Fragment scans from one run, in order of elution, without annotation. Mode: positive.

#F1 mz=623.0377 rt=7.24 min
<pre>
539.9908 (100);
477.9728 (46);
557.9968 (34);
540.0773 (31);
393.9547 (29);
540.1475 (27);
540.9916 (20);
455.9752 (19);
413.9642 (19);
415.9526 (18);
475.9851 (17);
475.9350 (13);
478.0702 (12);
281.2142 (11)
</pre>

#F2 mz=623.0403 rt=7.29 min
<pre>
540.0103 (100);
623.0340 (100);
477.9908 (44);
558.0247 (35);
475.9979 (24);
455.9919 (24);
393.9716 (23);
415.9743 (17);
413.9779 (17);
541.0068 (14);
331.9589 (9);
351.9615 (9);
289.9433 (8);
291.9445 (6)
</pre>

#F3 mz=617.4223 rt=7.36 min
<pre>
617.4245 (100);
540.0040 (13);
615.4440 (7);
393.9817 (6);
137.0465 (5);
413.9750 (5);
331.9554 (3);
455.9920 (3);
558.0056 (3);
274.9373 (3);
287.9496 (3);
373.9590 (3);
475.9911 (3);
298.1487 (2)
</pre>

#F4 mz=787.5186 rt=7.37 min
<pre>
787.5193 (100);
308.2662 (4);
307.2663 (3);
785.4977 (1);
137.1265 (1);
323.2724 (1);
333.2502 (1);
263.2358 (1);
507.2700 (1);
181.1355 (1);
335.1788 (1);
331.1750 (1);
168.0415 (1);
277.2229 (1)
</pre>

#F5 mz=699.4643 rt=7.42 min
<pre>
699.4634 (100);
307.2633 (2);
309.2663 (2);
308.2673 (1);
311.2943 (1);
213.1506 (1)
</pre>

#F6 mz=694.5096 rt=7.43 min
<pre>
307.2653 (100);
691.5097 (38);
308.2669 (25);
692.5012 (24);
337.2759 (18);
133.0880 (11);
309.2621 (6);
379.2923 (4)
</pre>

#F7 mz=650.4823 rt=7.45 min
<pre>
307.2625 (100);
647.4670 (71);
648.4733 (46);
308.2614 (14);
95.0875 (14);
309.2952 (9);
309.2721 (7);
337.2736 (6);
97.0982 (5);
351.2857 (5);
289.2499 (5);
177.1004 (5);
123.1248 (5);
109.1059 (4)
</pre>

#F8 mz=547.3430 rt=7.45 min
<pre>
307.2644 (100);
283.2643 (79);
308.2662 (41);
547.3387 (23);
545.3807 (11);
284.2652 (8);
377.2215 (7);
309.2968 (7);
545.4130 (6);
252.1657 (6);
511.3424 (5);
133.1000 (5);
150.0775 (5);
284.2989 (5)
</pre>

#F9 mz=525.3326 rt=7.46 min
<pre>
523.3588 (100);
283.2625 (37);
525.3295 (19);
284.2649 (11)
</pre>

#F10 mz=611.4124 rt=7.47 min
<pre>
611.4169 (100);
308.2670 (5);
309.2734 (5);
137.0494 (4);
256.2406 (4);
207.1754 (4);
325.2589 (3);
199.1352 (3);
133.0866 (3);
283.2850 (3);
417.1863 (3);
307.2431 (3);
251.1356 (3);
445.2496 (3)
</pre>

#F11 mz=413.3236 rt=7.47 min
<pre>
97.0985 (100);
265.2508 (99);
105.0840 (75);
114.0911 (67);
233.2005 (67);
144.0203 (61);
119.0918 (59);
213.1669 (59);
285.1006 (56);
119.0683 (55);
135.1302 (55);
289.2776 (55);
269.0870 (52);
196.1066 (50)
</pre>

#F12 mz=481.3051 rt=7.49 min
<pre>
479.3337 (100);
283.2624 (95);
481.3087 (81);
284.2643 (20)
</pre>

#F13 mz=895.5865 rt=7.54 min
<pre>
895.5991 (100);
283.2649 (13);
284.2671 (8);
807.5405 (3);
285.2682 (2);
808.5510 (1);
892.5967 (1);
325.2582 (1);
893.5234 (1);
379.2028 (1);
379.3368 (1);
605.3398 (1);
539.2433 (1);
128.0712 (1)
</pre>

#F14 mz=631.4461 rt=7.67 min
<pre>
284.2822 (100);
283.2506 (83);
283.2803 (61);
285.2758 (54);
629.4020 (49);
628.4248 (34);
628.4669 (33);
628.3667 (29);
203.0499 (27);
629.3562 (25);
308.2462 (24);
129.0790 (21);
309.3098 (21);
229.1661 (20)
</pre>

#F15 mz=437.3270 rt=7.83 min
<pre>
437.3260 (100);
437.2788 (91);
437.2078 (24)
</pre>

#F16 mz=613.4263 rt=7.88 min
<pre>
613.4276 (100);
283.2625 (13);
284.2671 (5);
309.2768 (2);
331.1666 (2);
611.4438 (2);
161.1113 (1);
312.2997 (1);
217.0775 (1);
313.2412 (1);
279.2203 (1);
227.2019 (1);
516.3115 (1);
310.2806 (1)
</pre>

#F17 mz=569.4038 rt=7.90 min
<pre>
569.3999 (100);
283.2628 (3);
287.1433 (1);
147.1181 (1);
309.2744 (1);
117.0919 (1);
288.1473 (1);
284.2604 (1);
135.1155 (1);
159.1153 (1);
567.3962 (1);
195.1201 (1);
310.2802 (1);
97.0993 (1)
</pre>

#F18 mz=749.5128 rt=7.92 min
<pre>
749.5165 (100);
747.4715 (26);
309.2854 (14);
747.3911 (11);
187.0947 (7);
746.4791 (7);
283.2512 (4);
745.4946 (3);
283.2143 (3);
691.4197 (3);
169.0930 (2);
310.2534 (2);
746.3837 (2);
393.2778 (2)
</pre>

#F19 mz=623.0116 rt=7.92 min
<pre>
539.9875 (100);
477.9711 (42);
558.0004 (38);
297.2663 (30);
475.9848 (26);
455.9765 (22);
393.9629 (22);
413.9586 (17);
415.9585 (14);
540.9799 (12);
331.9494 (10);
298.2734 (10);
353.9468 (9);
351.9397 (8)
</pre>

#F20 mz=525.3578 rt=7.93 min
<pre>
283.2414 (100);
201.1452 (95);
227.1636 (91);
201.1221 (88);
200.1603 (85);
340.2869 (85);
187.1503 (78);
171.1279 (76);
523.5632 (74);
523.3542 (72);
245.1143 (71);
184.8688 (70);
283.2663 (70);
149.0857 (69)
</pre>

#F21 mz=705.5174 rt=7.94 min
<pre>
703.4651 (100);
702.4664 (23);
309.2755 (20);
187.0936 (10);
702.3815 (9);
283.2677 (7);
703.3065 (5);
310.2811 (5);
283.2397 (5);
259.1528 (5);
703.2515 (4);
359.0381 (4);
213.1162 (4)
</pre>

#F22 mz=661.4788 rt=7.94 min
<pre>
661.4692 (100);
659.4542 (13);
658.4468 (1);
659.3012 (1)
</pre>

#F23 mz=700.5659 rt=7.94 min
<pre>
283.2585 (100);
284.2578 (59);
133.0740 (38);
117.0469 (37);
177.1048 (36);
309.2878 (35);
311.2939 (35);
309.2632 (26);
310.2446 (18);
284.2301 (18);
559.3034 (17);
307.2452 (16);
215.1033 (15);
223.1419 (15)
</pre>

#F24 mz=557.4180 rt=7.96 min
<pre>
311.3314 (100);
311.2196 (76);
555.4920 (63);
312.2244 (44);
555.4009 (37);
287.1889 (34);
311.2504 (33);
311.2827 (33);
217.0425 (27);
153.1503 (25);
178.1387 (24);
213.1068 (24);
108.0818 (23);
133.0820 (23)
</pre>

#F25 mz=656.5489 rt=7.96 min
<pre>
283.2932 (100);
283.2167 (46);
177.1332 (31);
284.3049 (28);
133.1040 (26);
133.0845 (25);
309.3258 (22);
117.0641 (19);
181.0997 (16);
309.1779 (15);
284.2173 (15);
284.2609 (15);
654.4976 (14);
100.0588 (12)
</pre>

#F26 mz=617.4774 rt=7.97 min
<pre>
615.4860 (100);
615.5420 (63);
615.3079 (38);
615.4172 (21);
614.4777 (10);
540.0351 (8)
</pre>

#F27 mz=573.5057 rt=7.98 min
<pre>
571.4963 (100);
571.3495 (94)
</pre>

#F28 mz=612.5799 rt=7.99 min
<pre>
283.2925 (100);
283.2374 (83);
283.2615 (73);
133.0642 (67);
133.0785 (60);
133.1044 (57);
177.1285 (56);
284.2876 (46);
309.3036 (46);
371.2518 (31);
310.3080 (28);
221.1528 (26);
177.1043 (23);
239.1281 (23)
</pre>

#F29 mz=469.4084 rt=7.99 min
<pre>
199.1107 (100);
155.1146 (78);
311.2466 (78);
215.1681 (76);
323.2894 (76);
136.0985 (71);
143.0876 (69);
159.1276 (67);
109.1106 (65);
430.3860 (65);
145.0804 (64);
239.1479 (61);
175.1225 (58);
247.1571 (58)
</pre>

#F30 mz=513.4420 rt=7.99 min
<pre>
311.3086 (100);
511.4346 (28);
309.2917 (27);
511.4055 (25);
312.2842 (22);
311.2266 (21);
231.1671 (21);
511.3235 (20);
103.0510 (18);
257.1312 (17);
311.2583 (16);
257.2297 (15);
259.1643 (14);
241.1578 (13)
</pre>

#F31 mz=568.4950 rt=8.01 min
<pre>
133.0847 (100);
283.2397 (75);
177.1157 (62);
283.2645 (59);
327.1877 (29);
310.2595 (25);
358.3241 (23);
313.3032 (22);
265.1545 (21);
311.2703 (21);
309.2971 (20);
551.4031 (20);
111.1172 (20);
109.0933 (18)
</pre>

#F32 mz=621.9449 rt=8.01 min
<pre>
540.0187 (100);
558.0394 (41);
477.9951 (41);
539.9147 (39);
476.0022 (33);
393.9925 (27);
456.0133 (21);
415.9778 (19);
557.9330 (18);
477.9067 (16);
541.0232 (16);
413.9862 (16);
323.3004 (15);
393.9160 (12)
</pre>

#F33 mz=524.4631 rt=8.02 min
<pre>
133.0892 (100);
283.1921 (68);
177.1210 (61);
177.0909 (29);
177.0807 (28);
195.1367 (25);
155.1587 (22);
507.4043 (17);
283.1284 (16);
283.2827 (16);
507.3299 (15);
195.1111 (14);
97.0896 (13);
313.3416 (13)
</pre>

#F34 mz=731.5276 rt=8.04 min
<pre>
729.5031 (100);
729.3232 (32);
727.5303 (19);
729.2715 (13);
309.2509 (12);
307.2761 (12);
309.3044 (11);
728.5611 (10);
283.2898 (10);
283.1723 (10);
728.3282 (7);
652.5218 (7);
727.4886 (7);
134.0928 (7)
</pre>

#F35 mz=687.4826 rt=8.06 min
<pre>
685.4617 (100);
685.3066 (26);
311.2940 (6);
684.5001 (6);
684.4530 (5);
683.4757 (4)
</pre>

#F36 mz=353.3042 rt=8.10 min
<pre>
353.3008 (100);
111.1152 (10);
131.0867 (10);
163.1186 (8);
297.9737 (6);
199.1477 (6);
153.1495 (6);
215.0558 (6);
188.0914 (5);
314.2881 (5);
261.2227 (5);
306.1456 (5);
163.1470 (5);
203.1387 (5)
</pre>

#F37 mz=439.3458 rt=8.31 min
<pre>
439.3453 (100);
149.1340 (4);
421.3476 (4);
287.2383 (4);
233.1563 (4);
343.2612 (3);
149.0961 (3);
191.1796 (3);
109.1018 (3);
119.0851 (3);
175.1471 (3);
193.1571 (3);
201.1622 (3);
173.1318 (3)
</pre>

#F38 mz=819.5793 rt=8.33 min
<pre>
819.5807 (100);
311.2961 (3);
309.2805 (2);
312.2994 (2);
313.3032 (1);
816.5672 (1);
817.5621 (1);
817.5210 (1);
133.0846 (1);
655.4564 (1);
656.4560 (1);
185.1130 (1);
121.1013 (1)
</pre>

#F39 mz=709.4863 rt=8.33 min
<pre>
709.4955 (100);
311.2986 (47);
325.3115 (24);
706.6141 (21);
707.6265 (11);
705.6127 (10);
312.3030 (7);
309.2848 (6);
326.3205 (5);
707.4739 (5);
283.2732 (4);
133.0873 (3);
706.4942 (3);
221.1421 (3)
</pre>

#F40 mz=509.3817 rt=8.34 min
<pre>
509.3800 (100);
311.2942 (10);
133.0845 (6);
379.1687 (5);
165.1234 (5);
255.1572 (4);
274.1569 (4);
284.1441 (4);
305.1451 (4);
507.4125 (4);
283.2729 (4);
211.1306 (4);
377.2139 (4);
394.8067 (3)
</pre>

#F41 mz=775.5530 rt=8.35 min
<pre>
775.5523 (100);
311.2936 (3);
312.2967 (2);
309.2806 (1);
313.3016 (1);
773.5402 (1);
772.5222 (1);
185.1192 (1);
611.4234 (1);
133.0848 (1)
</pre>

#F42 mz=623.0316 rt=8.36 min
<pre>
540.0063 (100);
623.0337 (71);
477.9930 (37);
558.0196 (34);
475.9948 (29);
393.9725 (25);
455.9897 (20);
413.9775 (14);
415.9751 (13);
331.9572 (11);
541.0096 (11);
351.9660 (9);
289.9462 (9);
311.2979 (8)
</pre>

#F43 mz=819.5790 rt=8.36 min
<pre>
819.5808 (100);
816.5571 (7);
312.2998 (7);
815.5650 (6);
283.2646 (6);
309.2780 (5);
817.5535 (4);
311.2972 (4);
255.1595 (4);
109.1033 (2);
325.2004 (2);
284.2650 (1);
321.2418 (1);
133.1095 (1)
</pre>

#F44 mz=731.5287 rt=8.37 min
<pre>
731.5382 (100);
312.3082 (2);
311.3026 (1);
309.2862 (1);
729.5237 (1);
569.4158 (1)
</pre>

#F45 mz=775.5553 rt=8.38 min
<pre>
775.5519 (100);
311.2894 (4);
283.2665 (2);
772.5471 (2);
772.5125 (2);
312.3022 (2);
773.5240 (2);
309.2735 (2);
773.4509 (1);
773.5802 (1);
137.0405 (1);
771.5255 (1);
185.1118 (1);
313.2929 (1)
</pre>

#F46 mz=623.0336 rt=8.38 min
<pre>
540.0071 (100);
623.0352 (75);
477.9923 (49);
558.0192 (36);
393.9720 (30);
475.9946 (22);
455.9885 (20);
413.9786 (20);
415.9735 (13);
331.9548 (12);
621.4387 (11);
351.9586 (10);
541.0103 (10);
289.9432 (9)
</pre>

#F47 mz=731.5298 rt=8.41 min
<pre>
731.5309 (100);
729.5041 (6);
728.4982 (4);
311.2937 (3);
309.2797 (3);
727.4979 (2);
283.2565 (2);
729.4545 (1);
647.3329 (1);
727.4503 (1);
393.3082 (1);
729.4010 (1);
312.3058 (1);
728.2573 (1)
</pre>

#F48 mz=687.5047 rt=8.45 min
<pre>
684.4470 (100);
685.4515 (92);
311.3034 (75);
312.3143 (49);
684.5314 (47);
283.2595 (42);
312.2852 (41);
685.5662 (39);
313.2994 (36);
403.2165 (29);
310.2729 (23);
133.0952 (22);
191.1794 (22);
524.3660 (21)
</pre>

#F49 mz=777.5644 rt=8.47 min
<pre>
777.5638 (100);
775.5466 (21);
309.2783 (5);
255.1449 (2);
283.2581 (2);
177.1175 (2);
169.1201 (2);
284.2546 (1);
215.1623 (1);
133.0878 (1);
774.5537 (1);
584.4670 (1)
</pre>

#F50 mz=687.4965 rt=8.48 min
<pre>
687.5042 (100);
685.4860 (32);
311.3018 (16);
684.4756 (13);
312.3032 (9);
683.4559 (4);
283.2694 (3);
133.0860 (3);
125.0915 (3);
313.3134 (3);
229.1494 (3);
309.2879 (3);
117.0886 (2);
175.0980 (2)
</pre>

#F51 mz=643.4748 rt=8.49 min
<pre>
643.4658 (100);
641.4493 (19);
309.2774 (1);
640.4310 (1);
237.1454 (1)
</pre>

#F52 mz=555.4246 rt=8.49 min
<pre>
555.4191 (100);
553.3970 (2)
</pre>

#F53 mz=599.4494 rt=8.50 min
<pre>
599.4427 (100);
597.4246 (7);
313.2965 (1);
137.0525 (1);
315.1804 (1);
309.2769 (1)
</pre>

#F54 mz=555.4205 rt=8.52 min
<pre>
553.4031 (100);
512.2983 (18);
511.2915 (15);
271.1150 (5)
</pre>

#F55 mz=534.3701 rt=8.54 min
<pre>
377.1840 (100);
321.1220 (42);
433.2472 (28);
265.0588 (16);
378.1884 (15);
434.2524 (8);
489.3118 (8);
322.1256 (7)
</pre>

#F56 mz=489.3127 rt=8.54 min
<pre>
377.1807 (100);
321.1200 (88);
265.0606 (58);
322.1168 (19);
311.2874 (19);
378.1818 (16);
433.2426 (16);
189.0252 (6);
266.0564 (6);
379.1883 (6);
147.1105 (6);
312.3011 (6);
323.1259 (5);
337.3100 (5)
</pre>

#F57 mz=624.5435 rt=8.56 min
<pre>
622.0285 (100);
623.0365 (19);
540.0060 (16);
477.9912 (8);
558.0172 (7);
393.9680 (5)
</pre>

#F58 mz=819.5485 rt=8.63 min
<pre>
819.5499 (100);
817.5369 (17);
309.2674 (6);
340.3237 (5);
365.3276 (3);
339.3174 (3);
229.1384 (3);
341.3211 (2);
381.3159 (1);
461.3204 (1);
425.3390 (1);
283.2562 (1);
310.2750 (1);
213.1396 (1)
</pre>

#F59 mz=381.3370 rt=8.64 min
<pre>
379.2783 (100);
303.2447 (90);
321.2538 (80);
147.1186 (78);
121.1018 (77);
199.0887 (76);
135.1026 (74);
303.3115 (69);
160.0892 (64);
217.1608 (64);
95.0769 (62);
159.1147 (61);
193.1654 (61);
109.1028 (60)
</pre>

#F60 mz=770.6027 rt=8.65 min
<pre>
339.3211 (100);
283.2535 (29);
340.3195 (22);
143.0996 (11);
133.0799 (9);
177.1104 (7);
284.2555 (6);
339.1839 (4);
283.1897 (4)
</pre>

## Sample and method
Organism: Actinomycetes
Preparation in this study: Actinomycete culture extracts (ethyl acetate, DCM/MeOH and other fractions); UltiMate 3000 UPLC with Bruker Maxis Q-TOF, ESI.
Project: T ISH SEVEN STRAIN MODELLING
